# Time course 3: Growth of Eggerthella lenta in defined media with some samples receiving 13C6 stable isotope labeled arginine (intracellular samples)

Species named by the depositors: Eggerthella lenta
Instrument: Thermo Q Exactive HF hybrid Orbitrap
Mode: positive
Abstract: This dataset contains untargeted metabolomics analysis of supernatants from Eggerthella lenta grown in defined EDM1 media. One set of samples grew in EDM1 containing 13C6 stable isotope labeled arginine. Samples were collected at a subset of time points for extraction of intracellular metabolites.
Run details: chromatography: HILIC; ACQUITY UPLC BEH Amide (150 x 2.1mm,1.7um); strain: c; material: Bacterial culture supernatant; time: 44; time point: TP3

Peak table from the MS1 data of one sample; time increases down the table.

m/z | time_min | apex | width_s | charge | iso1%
117.110 | 1.04 | 6.4e5 | 2 | - | -
213.197 | 1.04 | 6.2e5 | 2 | - | -
274.201 | 1.05 | 6.9e5 | 5 | - | -
464.723 | 1.05 | 6.3e5 | 4 | - | -
114.956 | 1.05 | 6.2e5 | 4 | - | -
174.128 | 1.05 | 6.1e5 | 2 | - | -
100.957 | 1.05 | 5.2e5 | 4 | - | -
290.196 | 1.05 | 4.5e5 | 4 | - | -
182.962 | 1.05 | 4.4e5 | 7 | - | -
316.797 | 1.05 | 4.0e5 | 3 | - | -
288.181 | 1.05 | 4.0e5 | 3 | - | -
115.964 | 1.05 | 3.5e5 | 6 | - | -
300.898 | 1.05 | 3.5e5 | 2 | - | -
432.823 | 1.05 | 3.1e5 | 4 | - | -
142.956 | 1.05 | 3.1e5 | 16 | - | -
314.015 | 1.05 | 2.6e5 | 7 | - | -
71.971 | 1.05 | 2.5e5 | 4 | - | -
117.980 | 1.05 | 2.3e5 | 4 | - | -
536.728 | 1.05 | 2.3e5 | 3 | - | -
357.824 | 1.05 | 2.2e5 | 3 | - | -
71.972 | 1.05 | 1.9e5 | 3 | - | -
155.974 | 1.05 | 1.8e5 | 8 | - | -
115.066 | 1.06 | 6.9e5 | 2 | - | -
91.054 | 1.06 | 6.1e5 | 4 | - | -
116.972 | 1.06 | 5.7e5 | 6 | - | -
249.170 | 1.06 | 5.4e5 | 3 | - | -
145.979 | 1.06 | 4.7e5 | 4 | - | -
135.081 | 1.06 | 4.3e5 | 3 | - | -
431.824 | 1.06 | 3.4e5 | 13 | - | -
366.799 | 1.06 | 3.4e5 | 4 | - | -
107.086 | 1.06 | 2.9e5 | 5 | - | -
390.798 | 1.06 | 2.3e5 | 6 | - | -
97.065 | 1.07 | 6.1e5 | 5 | - | -
157.974 | 1.07 | 5.6e5 | 19 | - | -
124.084 | 1.07 | 4.9e5 | 3 | - | -
108.058 | 1.07 | 4.2e5 | 3 | - | -
96.961 | 1.07 | 3.7e5 | 20 | - | -
242.212 | 1.07 | 2.9e5 | 3 | - | -
180.160 | 1.07 | 2.5e5 | 9 | - | -
139.112 | 1.07 | 2.1e5 | 5 | - | -
112.956 | 1.08 | 4.4e5 | 6 | - | -
105.070 | 1.08 | 4.0e5 | 2 | - | -
141.967 | 1.08 | 3.8e5 | 4 | - | -
143.963 | 1.08 | 3.7e5 | 14 | - | -
96.972 | 1.08 | 3.6e5 | 16 | - | -
105.045 | 1.08 | 3.6e5 | 10 | - | -
88.932 | 1.08 | 2.7e5 | 6 | - | -
113.060 | 1.08 | 1.9e5 | 3 | - | -
202.123 | 1.08 | 1.8e5 | 4 | - | -
141.948 | 1.08 | 1.7e5 | 4 | - | -
93.070 | 1.08 | 1.6e5 | 3 | - | -
237.149 | 1.08 | 1.5e5 | 3 | - | -
111.968 | 1.09 | 5.3e5 | 7 | - | -
141.953 | 1.09 | 5.1e5 | 13 | - | -
197.154 | 1.09 | 3.8e5 | 2 | - | -
434.822 | 1.09 | 2.5e5 | 6 | - | -
99.969 | 1.09 | 2.5e5 | 8 | - | -
407.824 | 1.09 | 1.8e5 | 3 | - | -
153.091 | 1.09 | 1.8e5 | 5 | - | -
714.502 | 1.10 | 6.3e5 | 3 | 2 | 81
656.459 | 1.10 | 5.6e5 | 3 | 2 | 88
246.170 | 1.10 | 5.5e5 | 4 | - | -
217.171 | 1.10 | 4.4e5 | 2 | - | -
692.488 | 1.10 | 4.4e5 | 3 | - | -
211.133 | 1.10 | 4.1e5 | 3 | - | -
152.107 | 1.10 | 3.7e5 | 3 | - | -
227.164 | 1.11 | 6.8e5 | 2 | - | -
854.577 | 1.11 | 5.9e5 | 2 | 2 | 79
455.346 | 1.11 | 5.8e5 | 2 | - | -
846.579 | 1.11 | 5.0e5 | 2 | - | -
212.165 | 1.11 | 4.2e5 | 3 | - | -
869.094 | 1.11 | 4.1e5 | 3 | - | -
268.212 | 1.11 | 3.8e5 | 2 | - | -
772.542 | 1.11 | 3.5e5 | 2 | - | -
229.144 | 1.11 | 3.5e5 | 2 | - | -
477.359 | 1.11 | 3.5e5 | 2 | - | -
198.149 | 1.11 | 3.0e5 | 2 | - | -
209.154 | 1.11 | 3.0e5 | 2 | - | -
99.080 | 1.11 | 2.8e5 | 4 | - | -
336.238 | 1.11 | 2.0e5 | 2 | - | -
86.060 | 1.11 | 1.7e5 | 39 | - | -
140.967 | 1.11 | 1.5e5 | 15 | - | -
99.512 | 1.12 | 6.7e5 | 4 | - | -
289.249 | 1.12 | 6.4e5 | 2 | - | -
141.965 | 1.12 | 6.1e5 | 7 | - | -
314.306 | 1.12 | 5.7e5 | 5 | - | -
141.953 | 1.12 | 5.5e5 | 7 | - | -
128.951 | 1.12 | 5.3e5 | 19 | - | -
128.107 | 1.12 | 4.8e5 | 3 | - | -
163.991 | 1.12 | 4.7e5 | 2 | - | -
97.514 | 1.12 | 4.6e5 | 3 | - | -
98.969 | 1.12 | 4.3e5 | 7 | - | -
111.020 | 1.12 | 4.3e5 | 4 | - | -
154.990 | 1.12 | 4.2e5 | 4 | - | -
876.590 | 1.12 | 4.1e5 | 2 | 2 | 86
370.368 | 1.12 | 4.0e5 | 2 | - | -
99.014 | 1.12 | 3.9e5 | 3 | - | -
115.075 | 1.12 | 3.6e5 | 6 | - | -
214.972 | 1.12 | 3.5e5 | 10 | - | -
145.122 | 1.12 | 3.3e5 | 2 | - | -
213.213 | 1.12 | 3.2e5 | 9 | - | -
95.049 | 1.12 | 3.2e5 | 9 | - | -
84.081 | 1.12 | 3.2e5 | 4 | - | -
107.070 | 1.12 | 3.1e5 | 7 | - | -
125.060 | 1.12 | 3.1e5 | 2 | - | -
137.096 | 1.12 | 3.1e5 | 6 | - | -
100.510 | 1.12 | 2.9e5 | 7 | - | -
182.191 | 1.12 | 2.8e5 | 2 | - | -
185.983 | 1.12 | 2.7e5 | 6 | - | -
128.071 | 1.12 | 2.5e5 | 9 | - | -
111.081 | 1.12 | 2.4e5 | 7 | - | -
139.999 | 1.12 | 2.4e5 | 4 | - | -
158.972 | 1.12 | 2.1e5 | 12 | - | -
313.321 | 1.13 | 6.7e5 | 2 | - | -
226.084 | 1.13 | 6.4e5 | 2 | - | -
302.269 | 1.13 | 5.8e5 | 2 | - | -
130.159 | 1.13 | 5.2e5 | 4 | - | -
316.321 | 1.13 | 4.8e5 | 2 | - | -
111.044 | 1.13 | 3.8e5 | 2 | - | -
87.004 | 1.13 | 3.7e5 | 3 | - | -
131.107 | 1.13 | 3.4e5 | 2 | - | -
184.540 | 1.13 | 3.1e5 | 6 | - | -
184.134 | 1.13 | 2.6e5 | 2 | - | -
170.027 | 1.13 | 2.2e5 | 10 | - | -
78.042 | 1.14 | 1.4e5 | 6 | - | -
159.027 | 1.14 | 8.0e4 | 6 | - | -
223.155 | 1.15 | 3.6e5 | 4 | - | -
88.072 | 1.15 | 2.0e5 | 4 | - | -
166.098 | 1.15 | 1.9e5 | 3 | - | -
410.803 | 1.15 | 1.2e5 | 5 | - | -
88.091 | 1.15 | 1.1e5 | 3 | - | -
186.113 | 1.15 | 1.1e5 | 3 | - | -
113.071 | 1.15 | 6.4e4 | 3 | - | -
90.055 | 1.16 | 4.0e5 | 17 | - | -
125.107 | 1.16 | 3.4e5 | 14 | - | -
325.249 | 1.16 | 3.2e5 | 4 | - | -
120.081 | 1.16 | 3.0e5 | 10 | - | -
192.138 | 1.16 | 2.6e5 | 298 | - | -
88.079 | 1.16 | 1.7e5 | 3 | - | -
216.160 | 1.16 | 1.3e5 | 4 | - | -
252.973 | 1.16 | 1.1e5 | 4 | - | -
135.081 | 1.16 | 1.0e5 | 5 | - | -
173.985 | 1.16 | 8.6e4 | 8 | - | -
391.796 | 1.16 | 8.5e4 | 6 | - | -
267.180 | 1.16 | 8.3e4 | 2 | - | -
146.081 | 1.16 | 8.0e4 | 4 | - | -
120.066 | 1.17 | 2.2e5 | 45 | - | -
182.998 | 1.17 | 1.5e5 | 32 | - | -
120.104 | 1.17 | 1.1e5 | 13 | - | -
201.976 | 1.17 | 1.1e5 | 7 | - | -
148.133 | 1.18 | 1.4e5 | 6 | - | -
355.877 | 1.18 | 3.4e5 | 5 | - | -
196.180 | 1.18 | 2.2e5 | 9 | - | -
373.887 | 1.18 | 1.9e5 | 4 | - | -
233.915 | 1.18 | 1.5e5 | 6 | - | -
196.220 | 1.18 | 7.9e4 | 85 | - | -
172.957 | 1.19 | 6.4e5 | 8 | - | -
100.932 | 1.19 | 5.5e5 | 41 | - | -
182.978 | 1.19 | 4.8e5 | 6 | - | -
141.953 | 1.19 | 4.5e5 | 13 | - | -
182.976 | 1.19 | 4.2e5 | 19 | - | -
224.012 | 1.19 | 3.3e5 | 24 | - | -
378.813 | 1.19 | 2.8e5 | 5 | - | -
144.976 | 1.19 | 2.5e5 | 16 | - | -
144.976 | 1.19 | 2.4e5 | 7 | - | -
318.887 | 1.19 | 2.2e5 | 4 | - | -
196.159 | 1.19 | 2.2e5 | 22 | - | -
235.026 | 1.19 | 1.9e5 | 4 | - | -
187.985 | 1.19 | 1.6e5 | 7 | - | -
536.728 | 1.19 | 1.6e5 | 5 | - | -
143.981 | 1.19 | 1.4e5 | 11 | - | -
147.978 | 1.19 | 1.3e5 | 11 | - | -
200.192 | 1.19 | 1.0e5 | 24 | - | -
537.727 | 1.19 | 1.0e5 | 5 | - | -
70.942 | 1.19 | 9.6e4 | 12 | - | -
234.115 | 1.19 | 9.2e4 | 6 | - | -
89.107 | 1.19 | 8.8e4 | 4 | - | -
104.071 | 1.19 | 8.2e4 | 4 | - | -
262.877 | 1.19 | 7.6e4 | 4 | - | -
356.044 | 1.19 | 7.1e4 | 23 | - | -
75.094 | 1.19 | 6.9e4 | 23 | - | -
187.152 | 1.19 | 6.9e4 | 4 | - | -
303.904 | 1.20 | 3.7e5 | 7 | - | -
304.903 | 1.20 | 1.8e5 | 4 | - | -
197.001 | 1.20 | 1.5e5 | 10 | - | -
331.917 | 1.20 | 9.3e4 | 5 | - | -
400.845 | 1.20 | 8.6e4 | 4 | - | -
82.228 | 1.20 | 6.9e4 | 7 | - | -
404.816 | 1.21 | 1.1e5 | 5 | - | -
290.887 | 1.21 | 1.1e5 | 4 | - | -
309.895 | 1.21 | 9.4e4 | 10 | - | -
199.001 | 1.21 | 7.0e4 | 4 | - | -
144.963 | 1.21 | 6.6e4 | 10 | - | -
98.071 | 1.22 | 6.9e5 | 2 | - | -
183.150 | 1.22 | 6.2e5 | 2 | - | -
144.138 | 1.22 | 6.1e5 | 2 | - | -
212.212 | 1.22 | 6.0e5 | 2 | - | -
142.991 | 1.22 | 5.3e5 | 41 | - | -
221.202 | 1.22 | 5.3e5 | 3 | - | -
143.154 | 1.22 | 5.1e5 | 2 | - | -
